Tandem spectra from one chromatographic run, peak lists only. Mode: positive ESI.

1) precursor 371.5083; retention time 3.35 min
138.991 463
180.979 390
229.924 999
242.840 475
247.930 414
254.928 609
260.212 402
271.933 767
308.014 524
309.004 366
314.952 536
328.724 378
331.222 475
338.011 463
339.005 475
340.001 463
348.748 414
349.012 853
357.429 560
357.967 500
358.009 914
360.015 439

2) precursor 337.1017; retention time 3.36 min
167.024 56
168.020 70
194.948 58
229.105 56
242.990 53
247.929 70
269.047 46
279.118 46
308.343 77
314.147 51
325.881 60
330.926 39
331.216 121
333.812 39
337.105 999

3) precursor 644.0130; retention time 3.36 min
278.962 26
341.907 23
371.974 30
412.954 23
415.343 23
442.072 27
460.818 25
477.995 27
493.486 23
562.033 43
582.018 63
592.899 26
602.019 211
603.018 68
622.033 35
625.403 23
637.975 35
641.004 258
641.493 102
641.534 58
642.000 48
644.013 999

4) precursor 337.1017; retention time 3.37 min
82.949 52
130.890 74
194.952 47
206.939 47
228.909 49
232.839 47
239.139 77
246.929 77
261.108 60
281.146 104
288.022 68
294.923 99
312.908 47
313.207 55
317.992 82
332.206 74
333.000 47
335.220 63
335.258 47
337.103 999

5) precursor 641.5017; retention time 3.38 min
189.966 118
197.020 138
243.908 130
247.932 280
248.949 114
269.939 158
270.002 130
290.928 241
309.949 174
393.975 162
435.980 122
455.981 126
509.979 122
518.013 213
562.013 142
582.005 174
583.025 134
597.948 118
602.027 999
617.995 174
637.973 126
641.503 541

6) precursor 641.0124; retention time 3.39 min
167.936 160
238.981 129
268.938 237
276.985 149
304.942 180
373.963 201
389.333 149
472.132 211
502.008 175
517.998 144
531.943 144
542.002 191
561.997 247
581.994 201
582.020 165
583.755 139
601.417 191
602.025 999
603.037 170
622.016 211
637.969 288
639.322 154

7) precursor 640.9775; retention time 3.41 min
174.974 138
194.975 92
245.135 106
252.912 119
274.926 148
294.947 96
351.802 106
353.978 102
373.961 211
388.860 129
397.841 129
438.878 109
475.842 96
514.972 106
525.884 112
538.012 142
540.022 109
582.020 204
602.021 999
603.022 208
619.962 135
637.970 122

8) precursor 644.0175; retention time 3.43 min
246.924 14
294.971 17
303.906 12
382.170 13
423.457 13
437.971 20
501.999 22
505.717 13
505.855 16
537.034 14
538.007 15
539.998 29
561.982 12
583.021 15
597.977 17
602.026 107
622.030 16
641.003 224
641.508 70
641.893 14
641.992 26
644.010 999

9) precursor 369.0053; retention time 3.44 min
138.989 507
183.958 400
192.973 415
243.940 938
245.940 753
246.924 615
247.932 999
253.944 522
254.922 538
265.947 446
269.938 569
276.931 415
311.956 599
313.901 461
317.924 446
328.722 415
338.999 968
339.237 538
355.958 753
358.017 845
360.015 815
365.785 430

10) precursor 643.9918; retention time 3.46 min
133.952 75
144.002 77
191.951 72
256.925 97
337.104 87
393.972 102
440.054 80
501.981 139
521.950 72
538.021 82
540.915 77
542.005 87
578.988 119
581.643 89
585.088 80
602.025 706
603.015 137
635.244 84
640.999 999
641.174 80
641.497 388
642.002 209

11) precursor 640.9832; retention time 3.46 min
145.024 127
191.994 163
193.011 163
247.935 273
259.917 154
274.936 213
307.045 141
348.008 132
393.972 154
436.058 141
468.320 159
479.988 159
519.006 154
519.995 159
535.006 136
540.002 145
562.013 141
582.022 413
598.980 145
602.020 999
604.022 186
622.038 204

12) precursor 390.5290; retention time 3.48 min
78.089 481
149.026 999
149.061 500
165.945 592
228.935 500
248.836 462
258.957 462
268.926 500
290.929 592
297.738 518
298.360 629
298.994 537
299.086 647
311.949 481
317.990 462
326.955 537
339.228 537
339.989 555
346.955 611
348.379 592
352.019 703
371.035 555

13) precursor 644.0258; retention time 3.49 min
126.125 53
229.970 55
232.922 73
237.029 51
247.932 66
294.897 51
298.168 51
374.944 66
393.961 60
435.987 61
474.035 56
540.006 75
542.006 55
542.899 60
577.039 68
582.023 72
601.959 53
602.023 329
622.026 66
641.002 999
641.506 218
642.027 124

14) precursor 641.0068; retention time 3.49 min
182.988 70
221.937 48
227.931 70
248.993 57
267.982 51
300.676 67
346.989 51
353.135 54
381.242 49
393.961 71
416.003 48
455.991 64
487.224 48
518.002 64
538.010 49
562.014 49
582.019 97
602.023 502
603.044 105
622.031 64
637.977 48
641.003 999

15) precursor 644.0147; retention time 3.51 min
149.055 10
221.020 12
288.934 12
343.931 10
353.035 10
353.954 11
365.845 11
436.998 9
531.411 11
582.005 29
602.021 109
604.015 12
617.976 11
621.999 16
631.503 15
641.001 277
641.353 14
641.498 60
642.005 34
642.329 14
642.444 10
644.011 999

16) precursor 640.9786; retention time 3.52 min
171.951 109
191.962 106
250.939 96
255.072 109
309.953 201
312.941 113
313.989 106
333.948 140
373.961 133
377.222 102
389.976 143
419.970 99
424.993 113
456.003 143
481.345 113
517.973 119
540.008 184
578.649 130
582.025 113
602.026 999
603.029 266
637.978 147

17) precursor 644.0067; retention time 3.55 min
247.933 19
353.296 17
455.994 19
518.008 19
530.393 17
538.006 17
541.449 21
542.005 22
549.055 16
577.958 17
600.990 17
602.023 78
602.943 17
622.032 20
641.004 244
641.144 16
641.256 16
641.512 61
642.007 20
642.119 19
642.354 19
644.010 999

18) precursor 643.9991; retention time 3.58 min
165.956 79
247.996 56
309.949 58
338.867 75
365.157 60
398.974 69
456.995 58
468.837 68
518.003 64
530.890 73
538.006 60
549.796 58
566.879 56
583.010 58
592.997 56
602.017 287
603.916 84
603.951 84
629.958 66
641.000 999
641.498 404
642.029 68

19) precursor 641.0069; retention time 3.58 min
143.999 111
169.025 119
187.914 126
298.994 104
311.946 111
332.940 176
454.343 122
494.838 111
502.945 122
522.846 104
537.992 104
540.002 187
546.357 151
562.010 288
572.479 122
577.577 122
602.026 880
603.033 140
620.910 155
622.026 216
639.083 115
641.000 999

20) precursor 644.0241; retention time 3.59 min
274.927 53
285.005 40
361.946 41
375.025 35
516.816 39
523.012 36
538.000 65
542.009 52
558.957 47
559.941 47
593.382 41
602.027 333
603.036 61
617.959 41
622.034 36
640.774 40
640.882 55
641.002 999
641.456 53
641.510 231
641.647 41
642.004 118

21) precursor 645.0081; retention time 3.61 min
184.101 188
214.995 180
216.978 180
259.834 205
310.100 303
328.008 254
335.772 237
338.200 237
339.171 311
350.957 278
351.917 221
386.887 336
394.860 197
417.855 278
419.004 180
440.971 205
602.996 262
618.962 188
637.973 213
638.962 205
641.501 999
642.515 180

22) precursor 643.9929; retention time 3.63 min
159.002 66
205.924 64
229.927 62
243.941 64
265.096 93
309.002 78
329.965 81
364.061 78
413.982 74
517.996 76
541.983 64
542.013 81
562.017 95
570.945 76
584.028 69
602.020 190
603.025 121
617.976 90
622.025 116
624.034 88
641.003 999
641.506 261

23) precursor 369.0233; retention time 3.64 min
100.978 359
112.995 211
126.002 211
149.130 267
210.942 225
212.922 225
216.931 232
229.925 211
244.933 253
247.023 387
247.933 999
265.945 218
296.993 211
298.998 295
315.889 211
318.996 352
327.961 253
328.680 225
348.004 218
348.425 267
348.998 373
359.244 295

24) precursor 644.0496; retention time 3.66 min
121.984 80
124.001 69
183.968 80
196.966 69
214.939 104
287.948 112
329.968 80
353.955 82
390.248 85
435.999 143
538.849 85
557.943 104
558.865 77
569.472 72
587.010 80
602.016 571
603.028 98
615.542 80
621.963 77
641.002 999
641.453 88
641.502 178

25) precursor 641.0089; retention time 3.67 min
125.992 56
185.034 74
190.044 56
239.914 56
298.154 61
305.213 56
307.964 56
326.949 69
342.165 74
399.474 67
417.982 63
479.974 69
482.481 69
574.909 69
581.986 61
602.021 494
603.025 134
605.678 65
613.577 65
631.064 69
637.972 69
641.003 999

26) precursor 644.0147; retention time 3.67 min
162.925 82
306.903 48
340.952 61
349.928 48
383.111 58
393.978 83
401.949 55
411.371 45
417.956 61
451.323 48
478.846 64
518.005 88
542.008 48
561.977 48
597.952 60
598.376 48
602.026 206
603.034 61
640.958 54
641.014 300
641.513 57
644.012 999

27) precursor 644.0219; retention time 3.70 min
206.842 14
266.925 21
321.711 14
333.017 15
351.962 15
403.258 15
455.990 28
539.999 14
600.910 17
602.022 114
603.020 15
617.945 14
622.023 18
636.575 16
640.839 16
640.886 14
640.939 21
641.004 218
641.234 15
641.371 18
641.505 77
644.013 999

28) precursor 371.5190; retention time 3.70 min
205.958 237
212.918 230
225.945 217
229.923 263
243.939 289
246.923 230
247.938 730
248.915 223
288.986 217
297.999 223
305.883 230
307.995 217
313.938 394
328.011 283
330.366 237
330.835 256
339.004 289
348.012 322
348.742 302
349.003 999
352.938 276
358.012 440

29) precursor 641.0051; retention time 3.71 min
170.970 111
219.024 165
255.913 124
270.989 190
285.035 161
321.236 111
328.169 111
331.100 120
332.954 153
455.981 165
492.757 107
507.880 124
542.008 198
562.021 206
601.961 198
602.016 801
602.972 132
617.975 169
622.035 149
637.976 194
639.006 165
641.001 999

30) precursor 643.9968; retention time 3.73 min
183.957 102
195.033 84
241.990 75
267.941 95
278.053 82
287.949 82
290.010 93
310.970 71
393.972 99
416.018 73
423.476 66
437.882 88
479.978 69
487.712 66
540.010 117
542.002 88
562.008 108
579.063 75
602.015 289
636.461 77
641.003 999
641.502 219

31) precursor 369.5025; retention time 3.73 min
120.983 255
136.998 221
184.043 215
185.950 329
190.089 208
228.888 194
229.929 248
247.934 677
263.083 201
271.096 275
287.061 194
292.227 208
296.987 194
311.939 221
313.059 221
326.326 201
338.708 248
339.001 355
348.679 268
349.006 999
352.154 235
358.963 208

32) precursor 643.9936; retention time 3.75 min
99.991 107
121.081 138
179.020 103
206.976 99
241.021 103
244.918 115
250.922 107
276.989 115
445.003 103
494.008 103
500.133 153
539.997 142
540.089 119
542.006 157
558.757 119
582.017 115
602.023 739
617.965 134
640.957 203
641.008 999
641.085 119
641.502 433

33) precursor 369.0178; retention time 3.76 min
145.023 265
212.920 384
246.923 370
247.933 482
255.983 265
286.177 238
287.946 210
297.250 210
313.950 280
328.997 342
339.020 272
343.654 314
345.112 210
348.008 272
348.165 217
348.421 307
348.737 314
349.008 999
350.026 230
353.952 307
358.017 482
360.011 622

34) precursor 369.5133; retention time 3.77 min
81.077 305
124.021 294
156.999 410
229.927 337
246.162 410
246.921 589
247.935 568
251.128 315
261.203 400
288.982 736
290.922 494
297.987 589
307.985 358
317.201 294
323.039 326
328.984 463
338.703 347
339.000 505
349.002 999
349.979 315
350.024 536
360.028 526

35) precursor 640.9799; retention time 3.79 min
126.000 128
183.943 110
254.999 103
355.957 114
364.882 96
380.880 92
424.099 103
435.860 92
459.986 192
482.906 103
517.997 235
519.991 124
539.992 153
542.020 107
544.157 107
558.907 100
562.020 107
578.388 107
582.020 196
602.028 999
622.019 188
637.981 117

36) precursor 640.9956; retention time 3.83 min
188.014 55
191.964 55
219.029 75
290.929 58
307.952 77
329.050 81
371.962 70
442.777 60
460.982 64
483.124 55
515.310 55
518.006 66
524.892 73
582.025 235
601.930 58
602.022 497
603.016 64
617.964 58
623.052 58
629.025 62
637.996 113
641.001 999

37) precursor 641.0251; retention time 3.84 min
100.003 198
204.943 158
247.934 249
266.927 294
289.947 209
334.020 158
360.254 158
393.970 215
416.963 186
418.973 231
453.993 209
455.990 164
466.993 152
474.938 186
479.487 164
516.682 169
517.940 237
518.007 164
582.016 333
602.027 999
617.976 220
622.026 186

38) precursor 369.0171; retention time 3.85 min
167.939 400
187.941 487
229.925 537
237.113 450
237.940 387
245.934 425
247.930 812
267.936 549
271.920 649
286.995 412
313.941 500
326.996 400
332.012 462
337.991 637
338.656 624
338.721 400
348.002 425
348.996 999
355.949 412
358.008 537
359.337 562
360.012 799

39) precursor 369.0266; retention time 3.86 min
121.095 337
136.976 361
229.924 795
247.893 325
247.936 505
250.940 397
268.920 361
270.920 397
271.949 325
297.984 361
302.004 337
329.000 999
339.223 373
339.761 421
349.005 566
350.001 614
357.231 698
357.998 505
358.018 662
359.012 445
360.002 530
363.028 433

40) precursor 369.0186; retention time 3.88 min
120.994 505
129.059 349
208.933 337
212.920 373
217.073 361
247.930 999
254.931 337
271.935 445
276.950 337
279.983 421
284.908 361
285.947 409
298.993 662
307.954 530
308.958 409
328.711 842
330.700 433
334.808 433
338.011 349
339.004 349
359.240 349
360.009 409

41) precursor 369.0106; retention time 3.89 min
204.975 287
234.922 326
237.993 346
243.944 831
245.937 594
246.928 742
247.940 495
269.939 495
277.069 346
285.949 297
290.938 336
310.876 465
327.343 317
338.753 425
339.964 465
348.710 346
348.762 356
349.010 603
350.006 999
365.954 336

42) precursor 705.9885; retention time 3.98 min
131.008 87
254.898 120
267.179 81
310.994 91
333.967 94
360.986 91
369.927 97
391.175 100
467.408 103
477.973 81
517.422 87
555.013 107
562.020 110
580.618 110
596.940 94
603.033 94
622.018 149
623.172 87
630.760 84
637.964 110
644.010 999
645.013 136

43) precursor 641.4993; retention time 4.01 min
210.945 243
214.998 315
228.913 234
247.088 243
280.857 279
285.954 342
291.968 252
306.991 288
343.352 261
422.976 297
455.989 540
525.952 234
541.998 486
560.907 252
561.363 270
562.002 468
602.026 999
603.015 297
603.044 324
604.945 252
608.976 252
622.028 324

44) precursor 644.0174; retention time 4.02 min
162.930 29
204.978 28
214.919 28
274.934 23
285.947 24
333.034 24
339.904 31
417.009 28
455.999 24
485.974 27
513.939 28
571.796 28
576.935 25
582.017 57
596.965 30
602.021 145
603.031 31
622.035 32
640.954 24
641.012 227
641.502 105
644.012 999

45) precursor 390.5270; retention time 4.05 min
125.998 254
178.989 222
194.878 238
229.923 341
243.938 523
246.925 270
247.931 380
271.943 301
291.931 238
298.993 293
306.994 230
319.718 230
326.876 246
326.990 325
339.998 246
342.025 262
345.091 246
348.799 293
349.005 745
349.995 341
358.008 317
360.010 999

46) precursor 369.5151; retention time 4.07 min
157.003 266
193.924 285
229.936 628
245.938 276
246.923 457
247.939 390
249.940 304
276.992 438
290.183 323
299.267 314
317.000 276
319.009 295
321.120 276
328.954 276
329.727 390
336.662 457
338.047 323
338.960 400
349.003 561
350.009 285
359.966 295
360.011 999

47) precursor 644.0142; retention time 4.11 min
325.031 17
437.456 16
443.997 23
466.693 21
485.036 16
517.994 23
521.893 18
536.891 16
542.970 16
575.633 16
581.998 18
602.021 138
603.031 22
618.382 20
618.978 21
641.004 246
641.190 17
641.458 22
641.509 57
641.997 48
642.028 47
644.011 999

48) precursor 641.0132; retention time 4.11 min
125.967 83
158.988 113
204.960 110
232.043 86
268.955 100
268.993 106
298.030 103
311.018 103
325.180 93
344.085 100
352.943 93
367.192 90
378.978 113
471.194 90
548.942 86
567.281 86
582.020 146
599.997 136
602.022 564
631.739 100
639.226 113
641.011 999

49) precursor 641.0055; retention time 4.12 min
178.948 59
232.893 47
278.995 47
280.060 47
318.736 44
336.940 53
391.977 45
416.092 45
424.878 42
454.480 44
493.654 61
518.000 64
557.401 42
562.878 59
584.297 52
592.458 52
596.943 45
601.965 44
602.021 228
616.094 42
622.023 72
641.007 999

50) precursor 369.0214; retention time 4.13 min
147.119 307
234.873 384
247.929 318
250.923 329
251.966 318
285.999 329
288.982 296
290.128 318
318.188 428
338.374 494
339.227 351
339.703 373
339.726 307
349.005 999
351.005 307
355.954 384
358.002 296
360.012 505

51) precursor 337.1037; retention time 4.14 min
157.008 60
160.065 44
161.013 51
192.891 40
204.985 40
206.978 51
273.146 71
288.100 42
292.903 49
293.079 62
300.892 62
312.919 47
318.209 58
322.220 49
335.205 38
337.105 999

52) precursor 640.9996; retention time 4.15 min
166.958 107
175.009 111
214.998 111
232.925 133
236.962 114
246.923 175
307.344 114
320.907 114
331.018 111
334.985 122
393.986 122
406.810 114
419.020 153
433.095 122
459.983 153
487.494 122
571.012 107
582.019 118
602.020 450
602.788 114
631.031 133
640.999 999

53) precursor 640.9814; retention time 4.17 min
181.956 174
183.115 187
204.937 200
220.965 206
246.922 232
285.954 174
291.137 219
347.020 193
393.980 200
456.012 180
496.576 187
501.683 226
517.999 193
521.842 251
522.360 200
524.111 174
540.006 180
562.011 258
569.277 264
582.028 348
602.019 999
622.227 180

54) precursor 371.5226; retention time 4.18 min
120.983 326
197.010 186
224.986 191
229.922 197
238.933 248
245.919 181
246.926 274
247.935 378
269.921 181
295.095 181
307.999 357
311.147 186
327.957 487
331.961 202
338.006 393
339.006 393
339.727 228
340.994 202
348.005 424
349.005 999
355.956 202
360.007 606

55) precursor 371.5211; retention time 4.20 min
120.983 211
133.107 142
138.990 142
212.920 138
229.926 146
246.926 172
247.932 388
269.940 151
272.957 138
276.990 194
298.986 138
309.994 142
313.205 159
313.948 215
327.965 267
338.001 138
339.988 134
341.000 258
347.995 142
349.003 999
358.015 388
360.009 702

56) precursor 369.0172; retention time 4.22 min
107.054 244
187.150 236
193.120 252
212.943 282
230.086 229
230.924 221
234.922 252
246.919 351
247.936 999
249.120 252
250.926 275
254.921 244
261.942 267
307.961 290
309.949 297
317.736 229
332.953 229
338.002 328
339.690 267
349.003 458
359.020 320
360.009 351

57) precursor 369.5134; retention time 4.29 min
99.998 290
121.004 290
179.178 290
219.017 355
222.940 327
226.972 299
247.934 915
255.966 336
257.972 308
269.943 625
276.009 318
297.714 364
297.936 280
330.933 290
338.685 327
339.001 448
349.006 999
358.005 495
360.008 868

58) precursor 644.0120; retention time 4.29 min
242.925 17
243.945 23
246.911 21
285.049 17
351.962 25
353.934 23
394.440 19
419.016 20
518.012 21
530.149 17
531.891 19
539.995 34
542.011 23
597.439 21
602.012 43
603.414 24
617.913 18
622.048 21
641.004 325
641.505 99
641.998 24
644.011 999

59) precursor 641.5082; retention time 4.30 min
198.943 161
228.976 236
254.927 167
266.946 199
295.992 205
298.915 223
318.866 174
319.030 199
357.197 199
389.855 167
442.366 161
456.000 292
477.994 199
517.992 230
560.260 192
565.236 180
582.003 192
593.986 180
602.019 999
617.512 174
622.015 205
641.510 378

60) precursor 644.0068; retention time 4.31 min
189.047 32
243.944 41
268.977 28
302.139 50
331.967 30
334.405 32
339.230 32
393.980 38
442.076 28
468.941 36
498.046 32
503.846 30
519.984 32
565.158 38
576.991 37
587.399 28
602.029 97
618.472 38
623.890 28
641.009 270
641.494 61
644.014 999

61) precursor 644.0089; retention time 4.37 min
117.998 26
179.010 26
204.975 22
268.990 23
270.004 22
290.980 24
315.023 23
321.151 30
415.978 23
430.884 24
431.218 30
441.027 23
549.123 28
556.127 31
599.604 26
602.020 104
622.028 24
640.946 33
641.001 191
641.504 48
642.002 79
644.009 999

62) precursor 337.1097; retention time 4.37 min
81.077 73
113.007 87
137.083 67
158.972 70
198.950 96
201.902 93
227.898 58
236.014 64
259.045 79
264.917 55
288.043 79
289.146 52
296.845 70
299.168 55
301.088 67
302.190 84
306.108 67
310.911 58
313.208 58
330.926 151
331.213 108
337.107 999

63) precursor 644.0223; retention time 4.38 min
154.892 31
207.955 33
247.901 31
294.087 29
391.789 36
418.295 27
434.929 41
452.183 27
519.009 28
524.640 31
547.851 28
562.017 34
567.555 37
587.402 32
602.031 34
603.016 42
609.745 32
641.001 232
641.138 37
641.518 28
641.718 28
644.014 999

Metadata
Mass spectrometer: impact
Study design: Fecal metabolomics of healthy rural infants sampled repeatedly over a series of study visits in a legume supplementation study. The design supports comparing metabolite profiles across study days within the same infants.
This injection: method: C18 reverse phase, ESI positive, Maxis Impact HD; run type: blank
Title: Malawi Legume Study
Tags: Stool, metabolomics
Repository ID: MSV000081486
